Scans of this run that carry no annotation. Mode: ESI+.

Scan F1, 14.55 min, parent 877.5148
"877.5142","999"; "875.5020","29"

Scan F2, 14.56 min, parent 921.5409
"921.5396","999"; "919.5312","27";
"749.4279","9"

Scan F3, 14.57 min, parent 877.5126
"877.5137","999"; "875.5103","20"

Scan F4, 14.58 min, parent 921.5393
"921.5402","999"; "919.5338","19";
"749.4295","10"

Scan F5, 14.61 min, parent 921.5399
"921.5398","999"; "919.5236","16";
"749.4325","8"

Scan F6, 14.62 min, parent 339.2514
"339.2521","999"; "337.2358","43"

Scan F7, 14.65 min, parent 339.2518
"339.2516","999"; "337.2362","40";
"321.1840","40"

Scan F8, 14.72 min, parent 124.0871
"124.0871","999"; "122.0958","54";
"83.0603","74"

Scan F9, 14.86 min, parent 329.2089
"329.2102","999"; "327.1942","197";
"105.0704","34"

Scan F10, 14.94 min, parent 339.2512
"339.2514","999"; "337.2354","127";
"337.1772","97"

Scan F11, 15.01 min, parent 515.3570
"515.3560","999"; "513.3376","24";
"215.1287","21"; "199.1329","37"

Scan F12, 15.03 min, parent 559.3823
"559.3823","999"; "199.1334","32"

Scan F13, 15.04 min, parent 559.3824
"559.3822","999"; "557.3671","17";
"215.1294","22"; "89.0595","19"

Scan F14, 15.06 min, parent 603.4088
"603.4085","999"; "215.1281","31";
"199.1333","31"; "89.0596","21"

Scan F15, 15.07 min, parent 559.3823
"559.3822","999"; "215.1283","25";
"199.1323","22"; "89.0595","21"

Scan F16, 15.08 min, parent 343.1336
"343.1320","53"; "105.0337","999";
"77.0388","211"

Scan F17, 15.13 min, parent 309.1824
"309.1831","999"; "289.1542","100";
"233.0916","47"

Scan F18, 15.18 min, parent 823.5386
"823.5398","999"; "821.5208","21";
"821.4785","10"; "507.2821","8";
"199.1325","9"; "185.1177","11"

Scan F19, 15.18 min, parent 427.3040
"427.3040","999"; "425.2882","143"

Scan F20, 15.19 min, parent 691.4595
"691.4594","999"; "689.8928","47";
"689.4429","112"; "689.3885","45";
"199.1328","39"

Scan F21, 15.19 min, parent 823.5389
"823.5384","999"; "821.5255","14";
"821.4883","11"; "507.2788","10";
"227.1645","6"

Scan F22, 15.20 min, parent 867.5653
"867.5634","999"; "865.5441","14";
"865.5120","16"; "551.3027","11"

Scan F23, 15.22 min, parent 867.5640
"867.5649","999"; "865.5479","13";
"865.5073","9"; "551.3029","16"

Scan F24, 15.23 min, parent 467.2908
"467.2904","999"; "465.2804","42";
"458.2865","14"; "325.2741","46";
"307.2631","13"; "177.1129","18";
"133.0862","44"; "89.0599","38";
"81.0699","13"; "67.0543","15"

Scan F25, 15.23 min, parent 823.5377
"823.5383","999"; "821.5231","29";
"821.4701","8"; "507.2776","10"

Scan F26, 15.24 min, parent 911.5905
"911.5895","999"; "909.5684","17";
"909.5157","18"; "595.3290","19"

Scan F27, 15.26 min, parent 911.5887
"911.5894","999"; "909.5724","22";
"909.5182","34"; "909.0145","11";
"595.3297","19"

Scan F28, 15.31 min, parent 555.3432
"555.3438","999"; "553.8073","72";
"553.3334","69"; "401.2131","13";
"325.2748","44"; "307.2640","14";
"290.1593","17"; "289.1543","112";
"215.1283","14"; "199.1324","16";
"177.1124","13"; "133.0862","25";
"89.0601","26"

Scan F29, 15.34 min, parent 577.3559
"577.3560","999"; "575.8197","75";
"575.3306","34"; "325.2745","65";
"307.2632","26"; "215.1282","25";
"199.1327","36"; "133.0862","42";
"109.1016","24"; "89.0600","31"

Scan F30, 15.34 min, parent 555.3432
"555.3434","999"; "553.8066","93";
"553.3337","87"; "325.2755","53";
"199.1329","31"; "133.0863","59";
"89.0600","43"

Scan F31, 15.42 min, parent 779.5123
"779.5117","999"; "777.9453","71";
"777.4973","64"; "777.4424","76";
"463.2505","8"

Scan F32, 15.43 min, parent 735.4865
"735.4865","999"; "733.9172","48";
"733.4714","110"; "733.4169","62";
"591.3350","7"; "577.3206","9";
"419.2251","9"; "199.1337","6";
"190.1281","10"

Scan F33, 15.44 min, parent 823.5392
"823.5392","999"; "821.9706","58";
"821.5225","64"; "821.4734","75";
"665.3701","6"; "507.2764","8"

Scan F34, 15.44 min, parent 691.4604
"691.4601","999"; "689.8924","70";
"689.4448","220"; "689.3925","58";
"199.1331","29"

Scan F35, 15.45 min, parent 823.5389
"823.5391","999"; "821.9721","39";
"821.5229","79"; "821.4836","82";
"679.3862","5"; "665.3738","8";
"507.2786","10"; "215.1289","5";
"185.1168","6"

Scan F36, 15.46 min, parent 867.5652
"867.5649","999"; "865.9963","24";
"865.5471","71"; "865.5115","115";
"723.4121","5"; "551.3055","11"

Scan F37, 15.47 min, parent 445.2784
"445.2773","999"; "442.7704","33";
"325.2745","115"; "177.1123","44";
"171.1376","62"; "133.0863","103";
"95.0857","43"; "89.0596","127";
"67.0539","39"

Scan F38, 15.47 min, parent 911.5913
"911.5915","999"; "910.0237","17";
"909.5394","178"; "595.3303","15"

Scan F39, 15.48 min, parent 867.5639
"867.5658","999"; "865.9985","19";
"865.5484","103"; "865.5134","129";
"709.3989","9"; "551.3038","15";
"215.1298","6"

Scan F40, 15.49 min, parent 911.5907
"911.5914","999"; "910.0243","9";
"909.5741","113"; "909.5417","102";
"767.4413","7"; "596.3350","7";
"595.3311","21"

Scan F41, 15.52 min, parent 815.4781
"815.4778","999"; "199.1339","10"

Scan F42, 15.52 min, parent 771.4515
"771.4514","999"; "199.1332","21"

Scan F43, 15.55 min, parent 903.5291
"903.5289","999"; "901.5042","19";
"199.1327","21"

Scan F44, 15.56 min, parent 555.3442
"555.3425","999"; "553.8163","20";
"553.3251","64"; "552.8205","83";
"326.2762","16"; "325.2749","50";
"199.1331","36"; "177.1132","18";
"133.0861","30"; "89.0601","27"

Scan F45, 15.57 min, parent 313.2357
"313.2357","999"; "311.2005","39";
"91.0544","134"

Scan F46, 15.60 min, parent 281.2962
"281.2965","999"; "97.0761","127";
"95.0856","54"; "84.0682","69"

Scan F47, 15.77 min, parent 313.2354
"313.2354","999"; "311.1986","150"

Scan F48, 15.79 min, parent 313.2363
"313.2364","999"; "311.1994","254";
"91.0542","38"

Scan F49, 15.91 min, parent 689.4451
"689.4464","999"; "687.4297","56";
"199.1340","46"

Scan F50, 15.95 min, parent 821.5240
"821.5233","999"; "819.9736","26";
"819.4993","50"

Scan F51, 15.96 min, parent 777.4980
"777.4992","999"; "775.4809","62";
"775.4448","30"

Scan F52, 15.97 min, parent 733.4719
"733.4714","999"; "731.4539","99"

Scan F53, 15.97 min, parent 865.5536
"865.5523","999"; "863.9987","39";
"863.5353","60"; "863.5115","47";
"199.1340","30"

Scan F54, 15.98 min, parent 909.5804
"909.5779","999"; "908.0246","37";
"907.5581","64"; "199.1343","42"

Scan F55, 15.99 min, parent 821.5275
"821.5261","999"; "819.9702","38";
"819.5087","108"; "819.4730","59";
"199.1339","39"

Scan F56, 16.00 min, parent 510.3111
"510.3109","999"; "508.7961","44";
"508.2958","73"; "341.2703","23";
"199.1337","44"; "133.0868","42";
"89.0601","40"

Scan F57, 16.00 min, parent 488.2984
"488.2979","999"; "486.7852","45";
"486.2832","53"; "341.2704","30";
"199.1345","30"; "133.0866","47"

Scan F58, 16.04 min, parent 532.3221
"532.3225","999"; "530.8101","71";
"530.3131","71"; "89.0597","52"

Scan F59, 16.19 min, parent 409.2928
"409.2922","999"; "132.0654","155"

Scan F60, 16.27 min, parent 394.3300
"394.3302","999"; "394.3016","44";
"393.2987","142"

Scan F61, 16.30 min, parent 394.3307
"394.3306","999"; "394.3024","25";
"393.2983","118"

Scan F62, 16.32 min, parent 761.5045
"761.5031","999"; "759.4798","11";
"535.2724","7"; "463.2524","7";
"307.2633","19"; "89.0601","7"

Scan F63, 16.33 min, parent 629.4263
"629.4252","999"; "627.3526","12";
"626.8911","12"; "490.2618","25";
"359.1685","12"; "325.2766","18";
"307.2644","31"; "215.1291","14";
"199.1341","13"; "81.0700","15"

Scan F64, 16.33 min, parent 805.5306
"805.5305","999"; "803.5081","14";
"591.3352","6"; "579.3007","7";
"535.2739","8"; "507.2786","11";
"307.2650","15"; "133.0862","6";
"89.0602","5"

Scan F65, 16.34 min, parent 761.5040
"761.5027","999"; "759.4844","8";
"622.3400","7"; "547.3079","8";
"535.2739","8"; "491.2473","14";
"463.2522","8"; "307.2644","27";
"133.0872","8"; "89.0601","9"

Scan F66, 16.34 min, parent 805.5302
"805.5294","999"; "803.5108","11";
"591.3356","10"; "579.2970","8";
"535.2728","11"; "507.2782","7";
"463.2514","6"; "307.2648","19";
"133.0867","6"; "89.0602","5"

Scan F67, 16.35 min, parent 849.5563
"849.5551","999"; "847.5363","27";
"710.3974","5"; "637.3404","6";
"635.3610","12"; "623.3278","8";
"579.2995","13"; "551.3054","13";
"507.2774","8"; "307.2643","14";
"199.0930","5"; "133.0869","6"

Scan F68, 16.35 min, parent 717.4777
"717.4769","999"; "715.4540","13";
"578.3163","14"; "503.2816","8";
"461.2391","7"; "447.2226","12";
"375.2006","7"; "307.2644","33";
"199.1329","7"; "133.0869","7"

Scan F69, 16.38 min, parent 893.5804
"893.5807","999"; "891.5653","33";
"891.5133","7"; "833.5610","11";
"754.4200","9"; "681.3651","10";
"679.3865","17"; "667.3524","7";
"665.3712","11"; "637.3416","7";
"623.3247","26"; "595.3295","14";
"551.3037","17"; "463.2545","7";
"307.2636","11"; "287.1470","7";
"243.1210","8"; "133.0862","7"

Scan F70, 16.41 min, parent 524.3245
"524.3240","999"; "522.8088","38";
"522.3096","35"; "455.2437","13";
"454.7438","31"; "372.2746","19";
"307.2630","43"; "301.1424","12";
"177.1115","11"; "133.0866","12";
"95.0856","16"; "89.0596","24";
"81.0696","22"

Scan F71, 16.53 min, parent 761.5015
"761.5012","999"; "759.4836","6";
"463.2501","8"; "307.2634","21"

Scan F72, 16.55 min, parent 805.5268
"805.5287","999"; "803.9594","7";
"803.5067","6"; "803.4590","6";
"635.3629","5"; "579.2975","7";
"507.2776","11"; "307.2642","24";
"89.0599","6"

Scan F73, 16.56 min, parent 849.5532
"849.5536","999"; "847.9854","5";
"847.5298","8"; "847.4844","6";
"679.3866","8"; "623.3243","9";
"579.2980","5"; "551.3041","11";
"307.2639","15"

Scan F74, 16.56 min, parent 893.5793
"893.5803","999"; "892.0117","9";
"891.5583","10"; "891.5130","8";
"833.5607","6"; "723.4116","9";
"667.3492","8"; "623.3218","7";
"595.3286","14"; "551.3041","11";
"307.2637","12"; "199.1321","6"

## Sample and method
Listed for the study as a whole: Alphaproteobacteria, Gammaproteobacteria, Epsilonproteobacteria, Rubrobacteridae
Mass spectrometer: maXis
Study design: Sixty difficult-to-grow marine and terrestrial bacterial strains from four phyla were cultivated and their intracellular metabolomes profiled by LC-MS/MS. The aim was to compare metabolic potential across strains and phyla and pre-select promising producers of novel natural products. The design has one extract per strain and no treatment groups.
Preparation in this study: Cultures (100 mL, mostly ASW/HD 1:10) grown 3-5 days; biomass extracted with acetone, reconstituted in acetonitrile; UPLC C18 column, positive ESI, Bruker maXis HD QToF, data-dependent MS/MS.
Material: bacterial cells
Method: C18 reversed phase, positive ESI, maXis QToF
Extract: acetone extract of biomass
Title: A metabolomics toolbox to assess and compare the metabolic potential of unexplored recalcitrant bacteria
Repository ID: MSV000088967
